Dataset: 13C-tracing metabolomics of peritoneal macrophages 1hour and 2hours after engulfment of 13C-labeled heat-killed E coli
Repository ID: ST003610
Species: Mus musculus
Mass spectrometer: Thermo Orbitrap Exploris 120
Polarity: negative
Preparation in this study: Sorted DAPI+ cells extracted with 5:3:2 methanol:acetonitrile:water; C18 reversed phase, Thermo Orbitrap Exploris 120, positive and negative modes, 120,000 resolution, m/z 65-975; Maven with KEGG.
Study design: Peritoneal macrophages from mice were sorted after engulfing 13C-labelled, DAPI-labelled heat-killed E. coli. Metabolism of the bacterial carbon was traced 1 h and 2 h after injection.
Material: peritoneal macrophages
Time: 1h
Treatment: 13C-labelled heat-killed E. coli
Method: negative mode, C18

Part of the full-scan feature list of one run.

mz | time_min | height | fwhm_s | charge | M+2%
292.081 | 0.52 | 2.7e6 | 2 | - | -
913.212 | 0.52 | 2.5e6 | 1 | 1 | 11
313.065 | 0.52 | 1.7e6 | 3 | - | -
261.073 | 0.52 | 1.1e6 | 1 | - | -
247.094 | 0.52 | 8.6e5 | 2 | - | -
145.038 | 0.53 | 4.7e6 | 2 | - | -
202.079 | 0.53 | 4.1e6 | 6 | 1 | -
123.043 | 0.53 | 1.5e6 | 2 | - | -
951.158 | 0.53 | 7.6e5 | 2 | 1 | -
329.532 | 0.53 | 7.2e5 | 3 | - | -
329.030 | 0.53 | 4.4e7 | 3 | 1 | 1
164.012 | 0.53 | 4.3e7 | 3 | 2 | -
389.051 | 0.53 | 3.7e6 | 2 | 1 | 7
659.068 | 0.53 | 2.1e6 | 2 | 1 | 16
174.041 | 0.53 | 2.0e6 | 2 | 1 | -
166.008 | 0.53 | 1.2e6 | 2 | 2 | -
333.023 | 0.53 | 9.7e5 | 3 | - | -
477.076 | 0.53 | 6.9e5 | 2 | - | -
391.009 | 0.54 | 3.1e6 | 3 | 1 | -
133.014 | 0.54 | 2.1e6 | 2 | - | -
605.143 | 0.54 | 1.3e6 | 2 | 1 | -
636.085 | 0.54 | 1.0e6 | 2 | - | -
352.996 | 0.54 | 7.9e5 | 3 | - | -
643.089 | 0.54 | 7.3e5 | 2 | 1 | 28
313.053 | 0.54 | 9.1e6 | 2 | 1 | 15
156.023 | 0.54 | 1.1e6 | 2 | - | -
96.970 | 0.55 | 8.7e6 | 1 | - | -
461.082 | 0.55 | 1.0e6 | 1 | 1 | -
719.098 | 0.55 | 7.5e5 | 1 | - | -
427.007 | 0.56 | 5.0e6 | 2 | 1 | -
153.869 | 0.56 | 3.1e6 | 1 | - | -
524.984 | 0.56 | 2.4e6 | 2 | 1 | 5
132.030 | 0.56 | 1.3e6 | 1 | - | -
184.986 | 0.56 | 1.0e6 | 3 | - | -
622.961 | 0.56 | 8.0e5 | 2 | - | -
78.959 | 0.57 | 1.3e7 | 1 | - | -
389.060 | 0.57 | 1.0e7 | 2 | 1 | 3
444.980 | 0.57 | 1.8e6 | 2 | - | -
411.030 | 0.57 | 1.3e6 | 3 | 1 | 15
542.957 | 0.57 | 1.2e6 | 2 | 1 | 42
539.949 | 0.57 | 9.6e5 | 2 | 1 | -
191.020 | 0.57 | 3.4e6 | 2 | - | -
174.041 | 0.57 | 2.1e6 | 2 | - | -
184.986 | 0.57 | 1.5e6 | 2 | - | -
146.046 | 0.57 | 1.2e6 | 2 | - | -
624.801 | 0.57 | 9.8e5 | 1 | - | -
259.022 | 0.57 | 8.8e5 | 3 | - | -
526.824 | 0.57 | 7.7e5 | 1 | - | -
194.946 | 0.57 | 4.2e7 | 2 | - | -
176.936 | 0.57 | 3.1e7 | 2 | - | -
132.946 | 0.57 | 2.8e7 | 1 | - | -
292.923 | 0.57 | 8.9e6 | 2 | - | -
132.030 | 0.57 | 2.2e6 | 2 | - | -
170.833 | 0.57 | 1.1e6 | 2 | - | -
390.900 | 0.57 | 1.1e6 | 2 | - | -
314.905 | 0.57 | 9.9e5 | 2 | - | -
291.075 | 0.57 | 7.8e5 | 2 | - | -
196.951 | 0.57 | 7.0e5 | 2 | - | -
412.882 | 0.57 | 7.0e5 | 2 | - | -
196.895 | 0.58 | 2.6e6 | 2 | - | -
145.963 | 0.58 | 1.7e6 | 5 | - | -
158.925 | 0.58 | 1.4e6 | 2 | - | -
292.081 | 0.58 | 7.2e5 | 1 | - | -
96.970 | 0.58 | 1.6e8 | 2 | 1 | 1
168.836 | 0.58 | 8.3e5 | 2 | - | -
140.012 | 0.58 | 7.6e5 | 2 | - | -
132.946 | 0.59 | 3.9e7 | 1 | - | -
78.959 | 0.59 | 2.0e7 | 1 | - | -
134.943 | 0.59 | 1.4e7 | 2 | - | -
175.025 | 0.59 | 5.2e6 | 1 | - | -
174.947 | 0.59 | 1.8e6 | 1 | - | -
323.029 | 0.59 | 7.3e5 | 1 | - | -
172.830 | 0.59 | 6.9e5 | 2 | - | -
96.970 | 0.59 | 1.4e8 | 2 | - | -
343.995 | 0.59 | 2.3e7 | 2 | 1 | 2
92.928 | 0.59 | 1.9e7 | 1 | - | -
94.925 | 0.59 | 1.3e7 | 1 | - | -
154.928 | 0.59 | 9.7e6 | 1 | - | -
134.895 | 0.59 | 8.3e6 | 1 | - | -
156.925 | 0.59 | 3.4e6 | 1 | - | -
216.928 | 0.59 | 2.8e6 | 1 | - | -
136.892 | 0.59 | 2.7e6 | 1 | - | -
342.000 | 0.59 | 1.4e6 | 2 | - | -
274.887 | 0.59 | 1.4e6 | 1 | - | -
306.077 | 0.59 | 1.3e6 | 1 | - | -
128.035 | 0.59 | 9.1e5 | 1 | - | -
135.895 | 0.59 | 9.0e5 | 1 | - | -
198.918 | 0.59 | 8.9e5 | 1 | - | -
313.065 | 0.59 | 7.5e5 | 1 | - | -
351.012 | 0.59 | 7.4e5 | 1 | - | -
116.972 | 0.60 | 4.0e6 | 1 | 1 | -
152.884 | 0.60 | 2.9e6 | 1 | - | -
150.887 | 0.60 | 2.6e6 | 1 | - | -
89.024 | 0.60 | 1.7e6 | 2 | - | -
234.869 | 0.60 | 1.6e6 | 1 | - | -
236.866 | 0.60 | 1.1e6 | 1 | - | -
112.986 | 0.60 | 6.0e6 | 1 | - | -
300.877 | 0.60 | 1.5e6 | 1 | - | -
278.830 | 0.60 | 1.2e6 | 1 | - | -
302.874 | 0.60 | 1.2e6 | 1 | - | -
316.890 | 0.60 | 9.3e5 | 1 | - | -
116.972 | 0.61 | 1.3e7 | 2 | 1 | 34
102.957 | 0.61 | 1.0e7 | 2 | - | -
209.004 | 0.61 | 4.2e6 | 1 | 1 | -
104.954 | 0.61 | 3.5e6 | 1 | - | -
124.007 | 0.61 | 2.1e6 | 1 | - | -
338.937 | 0.61 | 1.8e6 | 2 | - | -
178.973 | 0.61 | 1.7e6 | 3 | - | -
406.925 | 0.61 | 1.6e6 | 2 | - | -
164.957 | 0.61 | 1.5e6 | 3 | - | -
420.940 | 0.61 | 1.2e6 | 2 | - | -
242.918 | 0.61 | 1.1e6 | 1 | - | -
198.976 | 0.61 | 1.1e6 | 3 | - | -
314.893 | 0.61 | 1.1e6 | 1 | - | -
244.898 | 0.61 | 1.1e6 | 1 | - | -
326.919 | 0.61 | 1.1e6 | 2 | - | -
310.906 | 0.61 | 1.1e6 | 1 | - | -
340.934 | 0.61 | 1.0e6 | 1 | - | -
128.005 | 0.61 | 1.0e6 | 1 | - | -
268.960 | 0.61 | 9.7e5 | 3 | - | -
256.934 | 0.61 | 8.9e5 | 1 | - | -
184.960 | 0.61 | 8.6e5 | 2 | - | -
258.913 | 0.61 | 8.4e5 | 1 | - | -
392.909 | 0.61 | 8.3e5 | 1 | - | -
206.010 | 0.61 | 7.5e5 | 1 | - | -
387.026 | 0.61 | 1.2e7 | 3 | 1 | 3
362.982 | 0.61 | 4.6e6 | 2 | 1 | 31
348.966 | 0.61 | 4.6e6 | 3 | 1 | 34
430.969 | 0.61 | 3.5e6 | 3 | 1 | 33
280.979 | 0.61 | 3.5e6 | 3 | 1 | 32
444.985 | 0.61 | 3.3e6 | 2 | 1 | 27
266.963 | 0.61 | 3.2e6 | 3 | - | -
334.951 | 0.61 | 2.4e6 | 3 | 1 | 35
416.954 | 0.61 | 1.9e6 | 3 | 1 | 40
498.957 | 0.61 | 1.7e6 | 3 | 1 | 35
282.958 | 0.61 | 1.5e6 | 3 | - | -
268.942 | 0.61 | 1.5e6 | 4 | - | -
252.947 | 0.61 | 1.5e6 | 3 | - | -
488.928 | 0.61 | 9.9e5 | 2 | - | -
350.945 | 0.61 | 9.7e5 | 4 | - | -
422.937 | 0.61 | 9.4e5 | 1 | - | -
260.976 | 0.61 | 9.4e5 | 3 | - | -
570.931 | 0.61 | 8.5e5 | 2 | 1 | 68
364.961 | 0.61 | 8.4e5 | 4 | - | -
320.935 | 0.61 | 7.9e5 | 3 | - | -
402.938 | 0.61 | 7.3e5 | 3 | - | -
502.944 | 0.61 | 7.3e5 | 2 | - | -
512.972 | 0.61 | 2.5e6 | 3 | 1 | 27
526.988 | 0.61 | 1.9e6 | 3 | 1 | 28
580.960 | 0.61 | 1.3e6 | 3 | 1 | 35
608.991 | 0.61 | 1.3e6 | 2 | 1 | 34
181.072 | 0.61 | 1.2e6 | 1 | - | -
676.978 | 0.61 | 9.4e5 | 3 | - | -
662.963 | 0.61 | 8.2e5 | 3 | - | -
254.926 | 0.61 | 6.9e5 | 3 | - | -
141.017 | 0.62 | 5.0e7 | 2 | 1 | -
291.007 | 0.62 | 1.3e7 | 6 | 1 | 2
209.004 | 0.62 | 4.7e6 | 3 | 1 | -
215.033 | 0.62 | 9.0e5 | 1 | - | -
179.056 | 0.62 | 8.6e5 | 1 | - | -
237.091 | 0.62 | 8.1e5 | 1 | - | -
432.948 | 0.62 | 7.4e5 | 5 | - | -
305.023 | 0.62 | 1.4e7 | 6 | 1 | -
373.010 | 0.62 | 1.3e7 | 6 | 1 | 2
469.029 | 0.62 | 6.9e6 | 3 | 1 | 3
440.998 | 0.62 | 5.0e6 | 6 | 1 | 3
633.036 | 0.62 | 2.0e6 | 3 | 1 | -
594.976 | 0.62 | 1.6e6 | 3 | - | -
701.023 | 0.62 | 1.4e6 | 3 | 1 | -
687.007 | 0.62 | 1.2e6 | 6 | - | -
455.014 | 0.63 | 8.4e6 | 6 | 1 | -
358.995 | 0.63 | 7.3e6 | 6 | - | -
223.020 | 0.63 | 6.9e6 | 4 | - | -
537.017 | 0.63 | 5.8e6 | 3 | 1 | 4
523.001 | 0.63 | 4.1e6 | 6 | 1 | 4
551.032 | 0.63 | 4.0e6 | 3 | 1 | -
619.020 | 0.63 | 3.0e6 | 5 | 1 | 5
605.004 | 0.63 | 2.4e6 | 6 | 1 | -
346.056 | 0.63 | 9.0e5 | 2 | - | -
715.039 | 0.63 | 8.6e5 | 3 | 1 | -
141.017 | 0.67 | 4.8e7 | 3 | 1 | 1
145.963 | 0.67 | 1.5e6 | 3 | - | -
127.001 | 0.68 | 3.3e7 | 1 | 1 | -
276.992 | 0.68 | 6.0e6 | 7 | - | -
209.004 | 0.68 | 4.1e6 | 3 | - | -
96.970 | 0.68 | 2.4e6 | 4 | - | -
262.976 | 0.68 | 2.0e6 | 7 | - | -
590.989 | 0.68 | 1.3e6 | 6 | 1 | -
330.964 | 0.68 | 8.0e5 | 7 | - | -
127.001 | 0.68 | 3.0e7 | 5 | 1 | -
344.979 | 0.68 | 2.7e6 | 7 | - | -
426.982 | 0.68 | 2.2e6 | 6 | - | -
508.985 | 0.68 | 1.9e6 | 6 | 1 | 5
194.989 | 0.68 | 1.8e6 | 7 | - | -
672.992 | 0.69 | 8.8e5 | 6 | 1 | -
345.016 | 0.69 | 9.6e5 | 5 | 1 | -
494.970 | 0.69 | 7.7e5 | 6 | 1 | -
331.000 | 0.70 | 1.2e6 | 5 | 1 | -
413.003 | 0.70 | 8.7e5 | 4 | 1 | -
412.967 | 0.70 | 7.3e5 | 7 | - | -
112.986 | 0.70 | 1.2e7 | 1 | 1 | 1
142.021 | 0.71 | 1.3e6 | 2 | - | -
316.984 | 0.71 | 8.3e5 | 4 | 1 | -
181.009 | 0.71 | 7.0e5 | 6 | - | -
112.986 | 0.72 | 9.0e6 | 1 | - | -
99.006 | 0.73 | 1.1e6 | 3 | - | -
112.986 | 0.73 | 7.4e6 | 2 | - | -
84.991 | 0.73 | 7.8e5 | 3 | - | -
145.963 | 0.74 | 1.5e6 | 5 | - | -
116.929 | 0.75 | 1.6e6 | 1 | - | -
116.929 | 0.77 | 1.6e6 | 5 | - | -
194.906 | 0.78 | 1.1e6 | 16 | - | -
145.963 | 0.83 | 1.3e6 | 1 | - | -
116.929 | 0.84 | 1.6e6 | 2 | - | -
134.895 | 0.87 | 7.0e5 | 2 | - | -
141.017 | 0.90 | 7.7e5 | 2 | - | -
134.895 | 0.90 | 7.6e5 | 1 | - | -
116.929 | 0.90 | 1.6e6 | 3 | - | -
116.929 | 0.92 | 1.5e6 | 1 | - | -
116.929 | 0.93 | 1.5e6 | 1 | - | -
145.963 | 0.93 | 1.2e6 | 3 | - | -
134.895 | 0.93 | 7.1e5 | 4 | - | -
116.929 | 0.94 | 1.5e6 | 3 | - | -
145.963 | 0.97 | 1.2e6 | 3 | - | -
145.963 | 1.00 | 1.2e6 | 4 | - | -
116.929 | 1.04 | 1.5e6 | 1 | - | -
116.929 | 1.06 | 1.5e6 | 2 | - | -
202.079 | 1.08 | 1.2e6 | 3 | - | -
116.929 | 1.09 | 1.5e6 | 2 | - | -
145.963 | 1.11 | 1.2e6 | 4 | - | -
202.079 | 1.12 | 1.2e6 | 2 | - | -
145.963 | 1.13 | 1.2e6 | 2 | - | -
202.079 | 1.15 | 1.2e6 | 2 | - | -
116.929 | 1.17 | 1.5e6 | 1 | - | -
145.963 | 1.22 | 1.2e6 | 2 | - | -
116.929 | 1.27 | 1.5e6 | 4 | - | -
202.079 | 1.28 | 1.2e6 | 2 | - | -
116.929 | 1.29 | 1.4e6 | 2 | - | -
145.963 | 1.30 | 1.2e6 | 2 | - | -
202.079 | 1.31 | 1.2e6 | 3 | - | -
145.963 | 1.32 | 1.2e6 | 1 | - | -
116.929 | 1.33 | 1.5e6 | 3 | - | -
145.963 | 1.34 | 1.2e6 | 2 | - | -
145.963 | 1.38 | 1.2e6 | 2 | - | -
202.079 | 1.39 | 1.2e6 | 4 | - | -
145.963 | 1.41 | 1.2e6 | 2 | - | -
116.929 | 1.47 | 1.5e6 | 2 | - | -
145.963 | 1.48 | 1.2e6 | 4 | - | -
116.929 | 1.49 | 1.5e6 | 5 | - | -
202.079 | 1.56 | 1.3e6 | 12 | - | -
145.963 | 1.56 | 1.2e6 | 5 | - | -
116.929 | 1.59 | 1.4e6 | 3 | - | -
145.963 | 1.62 | 1.2e6 | 2 | - | -
116.929 | 1.62 | 1.4e6 | 2 | - | -
116.929 | 1.65 | 1.3e6 | 1 | - | -
202.079 | 1.66 | 1.2e6 | 2 | - | -
103.040 | 1.72 | 1.1e6 | 2 | 1 | -
116.929 | 1.73 | 1.3e6 | 2 | - | -
207.012 | 1.74 | 1.0e6 | 1 | 1 | -
168.989 | 1.75 | 1.1e6 | 1 | 1 | -
171.103 | 1.75 | 9.1e5 | 2 | 1 | -
103.040 | 1.75 | 7.3e5 | 4 | - | -
116.929 | 1.76 | 2.5e6 | 2 | - | -
221.082 | 1.76 | 2.4e6 | 1 | 1 | -
215.129 | 1.76 | 1.5e6 | 2 | 1 | -
145.963 | 1.76 | 1.4e6 | 6 | - | -
241.074 | 1.77 | 7.8e5 | 2 | - | -
207.106 | 1.79 | 9.6e5 | 2 | - | -
447.187 | 1.79 | 1.0e6 | 1 | 1 | -
248.080 | 1.80 | 4.5e6 | 2 | 2 | -
149.061 | 1.80 | 8.1e5 | 1 | 1 | -
116.929 | 1.80 | 5.4e6 | 3 | - | -
353.032 | 1.80 | 8.7e5 | 4 | 1 | 46
251.096 | 1.81 | 1.0e6 | 2 | 1 | -
299.045 | 1.81 | 3.0e6 | 4 | 1 | 2
187.134 | 1.81 | 1.0e6 | 2 | 1 | -
228.161 | 1.82 | 8.0e5 | 2 | 1 | -
285.083 | 1.82 | 1.6e7 | 6 | 1 | 8
240.081 | 1.82 | 2.4e6 | 6 | - | -
145.963 | 1.82 | 1.5e6 | 2 | - | -
276.054 | 1.82 | 8.3e5 | 6 | - | -
275.054 | 1.83 | 8.5e6 | 6 | - | -
299.099 | 1.83 | 7.8e6 | 6 | 1 | 8
221.067 | 1.83 | 1.1e6 | 5 | 1 | 8
127.001 | 1.83 | 7.9e5 | 6 | - | -
241.074 | 1.83 | 2.3e6 | 5 | 1 | 3
339.003 | 1.83 | 1.5e6 | 6 | - | -
134.895 | 1.83 | 8.9e5 | 4 | - | -
239.078 | 1.83 | 3.3e7 | 6 | - | -
277.051 | 1.83 | 3.4e6 | 6 | 1 | 7
240.077 | 1.83 | 3.3e6 | 6 | 1 | 6
533.224 | 1.83 | 2.4e6 | 2 | 1 | 6
286.083 | 1.83 | 1.4e6 | 6 | - | -
443.142 | 1.83 | 1.1e6 | 5 | 1 | 16
117.929 | 1.84 | 7.9e5 | 7 | - | -
112.986 | 1.85 | 1.1e6 | 10 | - | -
116.929 | 1.85 | 6.7e6 | 2 | - | -
141.017 | 1.85 | 1.0e6 | 16 | - | -
242.176 | 1.86 | 1.5e7 | 2 | 1 | 1
116.929 | 1.86 | 7.0e6 | 1 | - | -
315.181 | 1.86 | 8.2e5 | 2 | 1 | -
207.106 | 1.87 | 2.5e6 | 5 | - | -
619.261 | 1.87 | 1.5e6 | 2 | 1 | 6
283.104 | 1.87 | 1.1e6 | 9 | - | -
201.150 | 1.87 | 7.9e5 | 2 | 1 | -
345.050 | 1.88 | 7.4e5 | 8 | - | -
243.160 | 1.89 | 2.3e6 | 2 | 1 | -
237.098 | 1.89 | 1.4e6 | 9 | - | -
253.145 | 1.89 | 9.1e5 | 2 | 1 | -
221.121 | 1.89 | 9.7e6 | 5 | - | -
117.929 | 1.90 | 7.7e5 | 4 | - | -
705.298 | 1.90 | 8.1e5 | 2 | 1 | -
277.184 | 1.92 | 2.3e6 | 2 | 1 | 7
221.121 | 1.92 | 1.0e7 | 5 | 1 | -
134.895 | 1.92 | 2.6e6 | 2 | - | -
161.100 | 1.92 | 9.9e5 | 8 | - | -
297.153 | 1.93 | 3.1e7 | 2 | 1 | 4
265.148 | 1.93 | 1.2e7 | 2 | 1 | 4
215.165 | 1.93 | 2.0e6 | 2 | 1 | -
213.150 | 1.94 | 4.6e6 | 2 | 1 | -
291.200 | 1.94 | 1.6e6 | 2 | 1 | 5
211.127 | 1.94 | 1.0e6 | 9 | 1 | -
134.895 | 1.95 | 3.5e6 | 2 | - | -
582.378 | 1.95 | 8.4e5 | 8 | - | -
568.362 | 1.95 | 7.5e5 | 8 | - | -
199.134 | 1.95 | 7.2e5 | 6 | 1 | -
311.169 | 1.96 | 7.3e7 | 2 | 1 | 5
279.164 | 1.96 | 9.0e5 | 2 | 1 | -
379.156 | 1.96 | 7.4e5 | 2 | 1 | -
623.345 | 1.96 | 7.0e5 | 1 | 1 | -
293.176 | 1.96 | 5.9e6 | 2 | 1 | -
309.174 | 1.96 | 3.4e6 | 1 | 1 | 13
411.094 | 1.96 | 1.1e6 | 2 | 1 | -
353.200 | 1.98 | 3.2e6 | 2 | 1 | 3
136.892 | 1.98 | 1.5e6 | 4 | - | -
277.145 | 1.98 | 1.1e6 | 2 | 1 | -
325.184 | 1.99 | 6.1e7 | 2 | 1 | 5
293.180 | 1.99 | 2.8e6 | 1 | 1 | 6
425.110 | 1.99 | 9.8e5 | 2 | 1 | -
227.165 | 1.99 | 8.2e5 | 4 | 1 | -
397.227 | 1.99 | 1.3e6 | 1 | 1 | -
134.895 | 2.00 | 3.6e6 | 1 | - | -
134.895 | 2.01 | 5.0e6 | 1 | - | -
351.073 | 2.01 | 2.0e6 | 3 | 1 | 9
141.017 | 2.01 | 8.3e5 | 1 | - | -
339.200 | 2.01 | 3.1e7 | 2 | 1 | 4
365.088 | 2.01 | 2.6e6 | 3 | 1 | 8
143.108 | 2.01 | 1.5e6 | 2 | 1 | -
599.320 | 2.01 | 1.2e6 | 2 | 1 | -
337.206 | 2.02 | 1.5e6 | 1 | 1 | 16
473.283 | 2.02 | 2.0e6 | 1 | 1 | 5
141.017 | 2.03 | 7.9e5 | 11 | - | -
417.211 | 2.03 | 7.1e5 | 2 | 1 | -
239.060 | 2.04 | 7.8e6 | 1 | 1 | 8
223.028 | 2.04 | 3.1e6 | 1 | 1 | 7
136.892 | 2.04 | 1.9e6 | 3 | - | -
240.059 | 2.04 | 1.1e6 | 1 | 1 | -
381.232 | 2.04 | 7.9e5 | 1 | 1 | -
134.895 | 2.04 | 6.5e6 | 1 | - | -
239.129 | 2.06 | 1.5e6 | 1 | 1 | -
243.197 | 2.06 | 1.4e6 | 2 | 1 | -
134.895 | 2.07 | 5.0e6 | 1 | - | -
202.079 | 2.10 | 2.9e6 | 23 | - | -
134.895 | 2.10 | 6.1e6 | 2 | - | -
421.148 | 2.10 | 2.5e6 | 18 | - | -
761.581 | 2.10 | 1.9e6 | 19 | - | -
429.180 | 2.10 | 1.5e6 | 14 | - | -
357.123 | 2.10 | 1.4e6 | 12 | 1 | -
383.175 | 2.10 | 1.0e6 | 15 | - | -
446.170 | 2.10 | 1.0e6 | 12 | 1 | -
473.218 | 2.11 | 1.9e7 | 2 | 1 | 5
157.123 | 2.11 | 1.7e7 | 2 | 1 | -
459.203 | 2.11 | 8.8e6 | 2 | 1 | 5
419.151 | 2.11 | 6.1e6 | 18 | - | -
365.164 | 2.11 | 6.0e6 | 15 | 1 | -
449.174 | 2.11 | 3.4e6 | 2 | 1 | 33
487.419 | 2.11 | 3.3e6 | 2 | 1 | 6
747.566 | 2.11 | 1.5e6 | 20 | 1 | -
463.328 | 2.11 | 1.4e6 | 2 | 1 | -
136.892 | 2.11 | 3.0e6 | 3 | - | -
255.197 | 2.11 | 2.8e6 | 2 | 1 | -
211.134 | 2.12 | 3.9e6 | 1 | 1 | -
762.585 | 2.12 | 1.2e6 | 18 | 1 | -
371.138 | 2.12 | 7.7e5 | 15 | - | -
134.895 | 2.12 | 9.1e6 | 3 | - | -
443.196 | 2.12 | 7.9e5 | 16 | 1 | -
157.123 | 2.14 | 4.0e6 | 2 | - | -
313.239 | 2.14 | 1.3e6 | 2 | - | -
367.161 | 2.14 | 7.0e5 | 14 | - | -
366.168 | 2.15 | 7.3e5 | 13 | - | -
500.278 | 2.15 | 8.0e5 | 2 | - | -
171.139 | 2.15 | 1.4e6 | 1 | - | -
315.254 | 2.16 | 1.3e7 | 2 | 1 | -
134.895 | 2.16 | 9.0e6 | 1 | - | -
351.231 | 2.16 | 2.2e6 | 2 | 1 | 46
257.176 | 2.16 | 2.2e7 | 1 | 1 | -
587.471 | 2.16 | 4.7e6 | 1 | 1 | 7
563.381 | 2.16 | 1.9e6 | 1 | 1 | -
428.874 | 2.16 | 8.6e5 | 2 | - | -
430.871 | 2.16 | 7.0e5 | 1 | - | -
